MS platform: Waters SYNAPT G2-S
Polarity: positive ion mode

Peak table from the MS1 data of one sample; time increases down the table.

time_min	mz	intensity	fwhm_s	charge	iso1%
5.55	283.174	5.2e2	74	-	-
5.55	858.746	5.2e2	34	-	-
5.55	428.381	4.4e2	57	-	-
5.55	300.290	3.4e2	11	-	-
5.55	853.850	2.9e2	27	-	-
5.55	900.766	2.8e2	17	-	-
5.58	415.043	5.0e2	55	-	-
5.58	971.879	4.1e2	78	-	-
5.58	1059.338	4.0e2	76	-	-
5.58	808.770	3.0e2	13	-	-
5.58	566.536	2.7e2	27	-	-
5.58	139.044	2.5e2	27	-	-
5.61	623.644	5.2e2	23	-	-
5.61	911.287	4.8e2	19	-	-
5.61	83.078	4.3e2	32	-	-
5.61	762.636	4.1e2	15	-	-
5.61	179.114	3.5e2	43	-	-
5.61	898.771	3.4e2	31	-	-
5.61	862.753	3.4e2	55	-	-
5.61	186.217	2.5e2	27	-	-
5.67	958.863	4.1e2	42	-	-
5.70	947.326	4.5e2	40	-	-
5.70	103.949	4.1e2	32	-	-
5.70	836.804	4.0e2	27	-	-
5.74	739.273	4.4e2	23	-	-
5.74	414.436	3.6e2	8	-	-
5.74	566.584	3.0e2	17	-	-
5.74	376.361	3.0e2	15	-	-
5.77	522.608	4.6e2	45	-	-
5.77	663.477	4.5e2	55	-	-
5.77	133.079	4.4e2	19	-	-
5.77	733.168	4.3e2	23	-	-
5.77	112.889	4.0e2	82	-	-
5.77	298.349	4.0e2	27	-	-
5.77	916.829	3.9e2	11	-	-
5.80	837.271	4.3e2	45	-	-
5.80	166.103	3.8e2	13	-	-
5.80	365.160	3.1e2	21	-	-
5.84	806.684	4.1e2	79	-	-
5.84	538.172	3.8e2	21	-	-
5.84	944.852	3.5e2	40	-	-
5.89	733.570	4.3e2	11	-	-
5.89	898.766	4.2e2	56	-	-
5.89	309.041	3.3e2	33	-	-
5.92	816.690	4.8e2	44	-	-
5.92	787.651	4.4e2	74	-	-
5.92	640.615	4.1e2	27	-	-
5.92	721.535	3.3e2	21	-	-
5.96	705.530	3.9e2	34	-	-
5.99	151.082	4.9e2	44	-	-
5.99	712.236	4.0e2	38	-	-
5.99	345.323	2.8e2	17	-	-
6.02	841.706	4.2e2	15	-	-
6.02	941.826	3.8e2	21	-	-
6.02	327.083	3.6e2	11	-	-
6.02	311.296	2.8e2	25	-	-
6.08	769.734	5.2e2	25	-	-
6.08	225.156	5.2e2	36	-	-
6.08	371.230	5.1e2	58	-	-
6.08	875.299	4.8e2	13	-	-
6.08	798.775	4.3e2	25	-	-
6.08	850.818	4.3e2	25	1	70
6.08	226.213	3.9e2	29	-	-
6.08	239.146	3.9e2	21	-	-
6.08	285.334	3.1e2	17	-	-
6.11	923.785	5.0e2	32	-	-
6.11	911.294	3.8e2	38	-	-
6.11	575.513	3.2e2	27	-	-
6.11	651.664	3.1e2	19	-	-
6.11	216.258	2.5e2	13	-	-
6.15	356.077	4.6e2	42	-	-
6.15	955.851	4.2e2	29	-	-
6.15	283.261	4.0e2	21	-	-
6.15	861.735	3.8e2	25	-	-
6.15	985.326	3.3e2	17	-	-
6.18	306.307	5.1e2	74	-	-
6.18	272.257	4.5e2	33	-	-
6.18	1022.338	3.6e2	17	-	-
6.18	721.529	2.9e2	27	-	-
6.21	270.315	4.7e2	38	-	-
6.21	388.399	4.4e2	30	-	-
6.21	430.095	3.6e2	55	-	-
6.25	288.256	5.4e2	15	-	-
6.25	797.784	3.9e2	17	-	-
6.25	719.543	3.4e2	21	-	-
6.30	958.873	4.9e2	19	-	-
6.30	828.687	3.1e2	53	-	-
6.33	899.771	5.3e2	28	-	-
6.33	171.144	4.5e2	163	-	-
6.33	957.875	2.6e2	9	-	-
6.37	327.083	4.8e2	21	-	-
6.37	256.261	4.7e2	44	-	-
6.40	697.684	5.2e2	17	-	-
6.40	839.816	4.4e2	8	-	-
6.40	691.508	3.5e2	25	-	-
6.43	738.273	4.9e2	15	-	-
6.43	603.539	4.0e2	48	-	-
6.43	722.533	3.7e2	13	-	-
6.43	1133.365	3.6e2	49	-	-
6.43	178.868	3.4e2	38	-	-
